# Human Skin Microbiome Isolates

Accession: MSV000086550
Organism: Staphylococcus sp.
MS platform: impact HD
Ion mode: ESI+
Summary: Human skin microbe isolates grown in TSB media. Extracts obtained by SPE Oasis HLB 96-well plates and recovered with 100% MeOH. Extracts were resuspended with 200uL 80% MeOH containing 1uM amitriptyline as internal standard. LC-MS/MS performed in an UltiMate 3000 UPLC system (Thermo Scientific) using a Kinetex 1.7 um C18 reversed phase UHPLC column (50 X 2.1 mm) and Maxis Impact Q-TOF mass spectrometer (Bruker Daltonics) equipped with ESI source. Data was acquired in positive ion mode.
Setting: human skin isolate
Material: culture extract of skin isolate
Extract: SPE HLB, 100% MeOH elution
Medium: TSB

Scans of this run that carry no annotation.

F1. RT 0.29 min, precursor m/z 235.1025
BIG PEAKS, 30-100% | 110.043 235.102
MID-SIZE PEAKS, 5-30% | 70.030 81.012 82.019 93.013 112.000 121.011 146.036 162.080 164.964 207.104 217.087
SMALL PEAKS, 0-5% | 72.903 83.026 84.049 92.989 98.946 109.051 111.048 123.029 125.047 128.024 130.976 136.025 138.040 148.028 148.989 149.048 153.047 154.048 155.058 166.036 189.095 214.976 218.097

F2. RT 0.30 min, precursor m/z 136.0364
BIG PEAKS, 30-100% | 119.008 136.036
MID-SIZE PEAKS, 5-30% | 82.006 91.023 91.994 94.010 109.020

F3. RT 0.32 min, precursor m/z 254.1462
BIG PEAKS, 30-100% | 167.094 195.093
MID-SIZE PEAKS, 5-30% | 98.030 125.043 194.108 196.095 254.147
SMALL PEAKS, 0-5% | 70.030 84.050 112.000 122.068 127.057 129.075 135.042 136.051 148.988 150.075 154.055 166.111 197.108 206.102

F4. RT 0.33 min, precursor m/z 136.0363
BIG PEAKS, 30-100% | 119.007 136.035
MID-SIZE PEAKS, 5-30% | 91.993 94.008
SMALL PEAKS, 0-5% | 82.007 109.022 120.010

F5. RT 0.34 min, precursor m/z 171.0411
BIG PEAKS, 30-100% | 134.034
MID-SIZE PEAKS, 5-30% | 106.036 124.048 135.038 152.047
SMALL PEAKS, 0-5% | 79.021 80.016 81.024 94.035 96.051 123.040 153.050 171.042

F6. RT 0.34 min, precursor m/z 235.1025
BIG PEAKS, 30-100% | 110.042 235.102
MID-SIZE PEAKS, 5-30% | 70.030 82.020 83.027 93.014 146.036 154.051 162.080 166.039 207.105 217.091
SMALL PEAKS, 0-5% | 81.012 111.044 121.012 137.045 138.041 149.047 190.076

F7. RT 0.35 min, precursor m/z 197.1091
BIG PEAKS, 30-100% | 70.031 124.085 154.050 197.108
MID-SIZE PEAKS, 5-30% | 72.046 84.051 98.030 100.047 125.045 137.050 141.112 148.991 153.041 153.079 155.055 169.112 180.079
SMALL PEAKS, 0-5% | 82.032 109.053 135.066 136.994 195.090

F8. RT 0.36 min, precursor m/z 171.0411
BIG PEAKS, 30-100% | 134.034
MID-SIZE PEAKS, 5-30% | 70.030 80.018 96.050 106.035 124.049 125.055 135.038 146.036 152.047 153.049 169.071 171.039
SMALL PEAKS, 0-5% | 84.046 98.029 108.016 123.040 130.038 130.975 137.021

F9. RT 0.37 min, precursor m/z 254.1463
BIG PEAKS, 30-100% | 167.096 195.093
MID-SIZE PEAKS, 5-30% | 98.029 125.044 194.109 196.096 254.146
SMALL PEAKS, 0-5% | 70.030 122.069 166.112 168.098

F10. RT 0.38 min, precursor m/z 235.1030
BIG PEAKS, 30-100% | 110.042 146.035 235.103
MID-SIZE PEAKS, 5-30% | 82.020 128.023 130.975 136.051 162.080 164.962
SMALL PEAKS, 0-5% | 70.031 72.903 81.012 84.049 84.927 86.942 93.014 95.028 111.044 111.999 112.963 118.039 121.012 125.045 130.038 132.020 137.046 146.951 147.039 148.015 148.988 158.038 158.944 160.934 207.105 217.090 218.075

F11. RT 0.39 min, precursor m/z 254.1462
BIG PEAKS, 30-100% | 167.096 195.093
MID-SIZE PEAKS, 5-30% | 98.030 125.044 166.112 194.109 196.096 254.146
SMALL PEAKS, 0-5% | 70.030 122.069 154.050 168.099

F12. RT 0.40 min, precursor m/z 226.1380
BIG PEAKS, 30-100% | 125.044 154.050 209.109
MID-SIZE PEAKS, 5-30% | 70.030 84.048 112.047 113.004 124.991 126.049 127.058 134.998 136.086 138.101 153.040 181.075 181.112 183.130 210.113 211.123
SMALL PEAKS, 0-5% | 72.045 85.007 95.022 98.029 99.062 106.976 107.018 120.052 130.977 132.983 136.991 153.076 153.116 155.006 155.053 156.066 167.001

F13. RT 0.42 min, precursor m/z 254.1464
BIG PEAKS, 30-100% | 167.096 195.093
MID-SIZE PEAKS, 5-30% | 98.030 125.044 194.109 196.096 254.146
SMALL PEAKS, 0-5% | 70.030 122.069 166.112 168.099

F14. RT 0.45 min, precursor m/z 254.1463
BIG PEAKS, 30-100% | 167.096 195.093
MID-SIZE PEAKS, 5-30% | 98.030 125.044 194.109 196.096 254.146
SMALL PEAKS, 0-5% | 70.030 122.070 154.050 168.099

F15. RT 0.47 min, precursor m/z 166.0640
BIG PEAKS, 30-100% | 103.024 120.053
MID-SIZE PEAKS, 5-30% | 79.021 91.023 93.038 104.027 121.057
SMALL PEAKS, 0-5% | 77.005 95.018 105.015 118.037 119.046

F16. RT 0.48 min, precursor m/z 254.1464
BIG PEAKS, 30-100% | 167.096 195.093
MID-SIZE PEAKS, 5-30% | 98.029 125.044 194.109 196.097 254.147
SMALL PEAKS, 0-5% | 70.030 122.069 154.051 168.100 169.111 197.108

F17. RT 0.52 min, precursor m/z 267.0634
BIG PEAKS, 30-100% | 130.975 148.988 167.001 176.986
MID-SIZE PEAKS, 5-30% | 98.944 110.042 112.962 120.052 136.052 176.035 194.999 203.059
SMALL PEAKS, 0-5% | 98.030 100.047 100.960 107.020 113.045 115.059 116.960 118.978 125.044 127.060 131.977 156.055 166.061 197.110 211.124 267.067

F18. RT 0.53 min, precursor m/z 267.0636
BIG PEAKS, 30-100% | 130.975 148.988 167.000 176.985
MID-SIZE PEAKS, 5-30% | 84.050 98.945 112.963 120.053 136.051 176.035 194.998 203.061 211.125 267.063
SMALL PEAKS, 0-5% | 82.947 84.926 100.960 107.019 110.043 113.042 118.973 127.063 138.105 149.993 166.100 167.065 183.130 185.014 209.113

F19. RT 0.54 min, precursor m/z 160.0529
BIG PEAKS, 30-100% | 130.039 143.049 160.053
MID-SIZE PEAKS, 5-30% | 92.989 115.026 117.029 130.976 131.043 132.055 142.039
SMALL PEAKS, 0-5% | 71.916 82.947 83.981 98.989 105.041 111.999 112.961 118.037 128.024 129.028 133.025 133.059 144.054 148.988 158.038

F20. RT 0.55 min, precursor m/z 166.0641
BIG PEAKS, 30-100% | 103.024 120.053
MID-SIZE PEAKS, 5-30% | 77.005 79.021 91.022 93.038 104.028 121.057
SMALL PEAKS, 0-5% | 95.018 105.016 118.038 119.045

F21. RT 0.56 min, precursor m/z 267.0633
BIG PEAKS, 30-100% | 130.976 148.988 176.985
MID-SIZE PEAKS, 5-30% | 98.946 107.019 110.043 112.964 118.973 120.054 136.051 167.000 176.032 183.127 194.997 211.127
SMALL PEAKS, 0-5% | 84.011 84.927 86.944 91.022 98.030 109.046 114.074 116.957 141.078 185.015 203.060 267.066

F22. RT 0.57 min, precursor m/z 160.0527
BIG PEAKS, 30-100% | 130.039 143.047 160.052
MID-SIZE PEAKS, 5-30% | 83.982 92.989 111.999 115.027 117.029 130.975 131.043 132.054 142.040
SMALL PEAKS, 0-5% | 74.975 82.947 91.025 103.024 105.042 112.963 116.025 118.035 141.033 148.986 158.038

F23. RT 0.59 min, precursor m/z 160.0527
BIG PEAKS, 30-100% | 130.039
MID-SIZE PEAKS, 5-30% | 92.988 115.026 117.030 118.036 130.976 131.043 132.054 143.048 158.036 160.053
SMALL PEAKS, 0-5% | 82.948 83.982 98.988 100.962 103.023 112.001 112.963 116.030 130.016 133.028 133.059 142.041

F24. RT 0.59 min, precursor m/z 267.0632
BIG PEAKS, 30-100% | 130.975 148.988 167.000 176.986
MID-SIZE PEAKS, 5-30% | 84.049 98.030 98.945 100.960 112.963 125.047 131.978 136.049 183.126 194.998 211.125
SMALL PEAKS, 0-5% | 70.029 86.065 110.044 113.041 120.054 138.102 141.080 149.990 166.098 167.065 168.999 176.037 185.010 203.057 252.116

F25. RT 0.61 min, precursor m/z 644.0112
BIG PEAKS, 30-100% | 644.012
MID-SIZE PEAKS, 5-30% | 136.037 152.035 189.067 211.128 227.085
SMALL PEAKS, 0-5% | 199.090 234.092 328.139 460.196

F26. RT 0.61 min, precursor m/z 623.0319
BIG PEAKS, 30-100% | 477.985 540.004 558.015 623.032
MID-SIZE PEAKS, 5-30% | 289.930 331.945 351.951 393.964 413.970 415.966 455.982 457.979 475.989 478.984 541.007
SMALL PEAKS, 0-5% | 125.964 353.945 373.957

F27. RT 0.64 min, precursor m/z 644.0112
BIG PEAKS, 30-100% | 644.010
MID-SIZE PEAKS, 5-30% | 129.080 199.090 227.086 414.166 460.198 622.043
SMALL PEAKS, 0-5% | 152.033

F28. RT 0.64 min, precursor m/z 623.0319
BIG PEAKS, 30-100% | 477.985 540.004 558.016 623.031
MID-SIZE PEAKS, 5-30% | 289.931 291.925 331.942 351.950 393.964 413.971 415.967 455.983 457.979 475.989 541.007
SMALL PEAKS, 0-5% | 287.936 309.938 329.947 353.947 373.956 395.960 478.986 559.018

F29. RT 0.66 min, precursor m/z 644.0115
BIG PEAKS, 30-100% | 644.009
MID-SIZE PEAKS, 5-30% | 152.033 227.089 460.194
SMALL PEAKS, 0-5% | 136.035 234.094 443.197

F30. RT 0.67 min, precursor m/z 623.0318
BIG PEAKS, 30-100% | 477.985 540.003 623.031
MID-SIZE PEAKS, 5-30% | 289.931 331.944 351.951 393.963 413.970 415.966 455.983 457.979 475.989 541.008 558.014
SMALL PEAKS, 0-5% | 269.924 287.935 290.914 291.927 329.947 333.938 353.948 373.956
